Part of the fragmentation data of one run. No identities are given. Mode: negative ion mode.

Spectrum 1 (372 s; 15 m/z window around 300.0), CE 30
57.0331 12
59.0124 14
71.0490 5
73.0280 7
79.9559 6
87.0074 17
92.9266 9
96.9588 27
97.0646 7
99.0440 6
102.9555 30
108.0204 15
112.9844 10
118.9649 9
132.9807 7
136.9311 14
138.9285 9
146.9598 50
160.9768 6
164.9263 13
174.9550 43
183.0113 45
184.0179 8
212.0490 5
227.2010 15
253.2545 11
277.0866 8
293.1801 7
296.4037 5
297.1528 100
297.2425 71
298.1559 12
298.2464 8
299.0955 5
299.1494 10
299.2594 18

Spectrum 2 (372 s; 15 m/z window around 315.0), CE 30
57.0330 5
96.9587 7
99.0435 6
112.9840 13
146.9603 12
174.9554 10
183.0110 66
184.0170 10
197.0271 4
241.2173 5
253.2172 4
311.1685 100
312.1722 17
313.1665 7

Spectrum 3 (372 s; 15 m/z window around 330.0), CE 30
57.0330 5
87.0071 6
97.0644 4
183.0110 57
184.0178 8
325.1838 100
326.1872 20
327.1816 6
327.3077 6
329.2882 5

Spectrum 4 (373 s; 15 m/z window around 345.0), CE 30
57.0331 11
59.0123 9
61.9867 4
87.0073 11
91.7564 8
94.9237 5
96.9585 7
99.0433 5
110.3946 4
113.0588 5
116.9271 5
118.9656 4
134.0360 14
139.7490 4
146.9599 7
180.9651 18
181.9671 4
183.0110 81
184.0162 8
184.9530 7
188.7735 4
208.9588 9
214.9083 8
214.9468 6
275.5906 5
277.1431 8
283.2643 11
339.1995 100
339.2392 7
339.2874 24
340.2029 21
341.1975 6

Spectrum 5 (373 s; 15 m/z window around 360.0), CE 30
53.5086 19
56.9249 24
57.0331 89
59.0125 46
61.9869 42
73.0277 28
81.5252 25
82.1189 22
87.0072 59
91.5227 27
92.5935 26
96.9589 56
97.0644 67
100.8892 21
112.9839 30
113.0598 31
136.9313 30
146.9599 68
148.9557 28
158.9769 36
160.9760 44
174.9560 28
179.1347 26
180.9649 51
183.0113 56
188.9545 23
193.1609 23
194.9809 59
196.9435 100
222.9752 29
224.9386 70
297.1538 40
297.2456 44
321.6763 24
353.3054 42

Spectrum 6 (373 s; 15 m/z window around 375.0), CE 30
57.0331 32
59.0122 10
59.9488 8
61.9868 22
74.3023 8
87.0072 26
97.0643 17
98.9027 9
109.4019 10
112.9847 15
113.0594 15
115.9196 18
118.9647 15
146.9598 100
164.9254 12
174.9550 91
183.0111 23
196.7509 9
196.9427 19
210.0713 29
311.1674 79
312.1719 12
332.4331 11
373.1844 15

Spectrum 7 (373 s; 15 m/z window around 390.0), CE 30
54.6111 9
57.0332 44
59.0125 18
60.7051 10
61.9869 26
65.2867 10
83.0486 21
87.0074 43
91.7622 12
96.9587 13
97.0642 20
99.0437 15
112.9846 24
113.0598 16
118.1240 10
120.3999 10
146.9601 10
164.3957 10
183.0118 20
225.6160 12
325.1844 100
334.8441 12
339.1987 13
339.3645 11
354.2756 12

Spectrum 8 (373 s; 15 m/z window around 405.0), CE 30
52.6888 18
56.3435 14
57.0331 54
59.0125 20
60.9280 16
61.9868 27
63.4790 19
72.6829 19
74.5540 15
78.7689 16
87.0072 58
91.7619 40
97.0642 33
122.2302 18
140.3553 19
146.9600 23
152.9667 26
336.3549 22
339.2006 100
387.2763 29
389.2560 79
391.2581 22
398.3677 21

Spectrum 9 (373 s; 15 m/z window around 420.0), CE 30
57.0332 36
59.0124 47
61.9869 31
68.4622 17
81.0330 20
83.0489 22
87.0073 28
95.0490 25
97.0645 23
99.0440 30
99.9244 65
112.9846 28
113.0594 24
115.9193 47
131.5932 19
146.9603 49
164.9261 24
173.9435 38
174.9539 42
175.9218 21
176.8934 46
177.9023 36
185.3712 21
209.1240 23
224.8604 21
371.2441 30
371.3187 19
387.2725 32
389.2521 100
390.2566 36
403.2730 28

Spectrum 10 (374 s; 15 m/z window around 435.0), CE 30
56.5541 19
57.0330 64
58.2068 17
59.0125 20
61.9868 25
73.7413 23
85.0098 19
87.0074 65
91.7551 40
92.9264 23
99.9243 52
102.9553 21
112.9845 24
115.9195 27
127.8672 24
146.9601 91
164.9259 30
174.9552 100
182.5759 23
184.9512 27
196.9427 32
223.6409 24
273.0054 22
381.3374 25
428.2375 42

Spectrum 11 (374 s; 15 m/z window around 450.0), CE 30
57.0330 74
59.0124 69
61.9869 31
67.5468 18
72.7312 19
73.0281 21
81.3909 21
83.0487 34
85.0276 20
85.0324 21
87.0072 40
94.9232 18
97.0642 24
99.9244 100
102.9555 28
103.7672 19
105.6836 23
112.9843 63
113.0596 33
115.9194 46
146.9602 67
162.8362 19
174.9555 54
177.9008 37
196.9427 36
218.2395 20
246.9203 23
248.8519 22
277.7665 23
284.5844 25
293.5360 22
299.5503 20
316.6274 21
325.1853 36
389.2554 80
407.2656 27

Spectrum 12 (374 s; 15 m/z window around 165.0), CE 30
68.9943 100
102.9873 6
116.9271 19
130.9822 7
136.9310 9

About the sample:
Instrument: Thermo Q Exactive Orbitrap
Run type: standard
Material: small molecule standard mixes
Method: negative ion mode, C18 reversed phase
This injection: sample source: standards (STD); pulldowngroup: standards; chromatography: Reversed phase; Thermo Hypersil GOLD aQ C18 (100 x 2.1mm,1.9um)
Dataset: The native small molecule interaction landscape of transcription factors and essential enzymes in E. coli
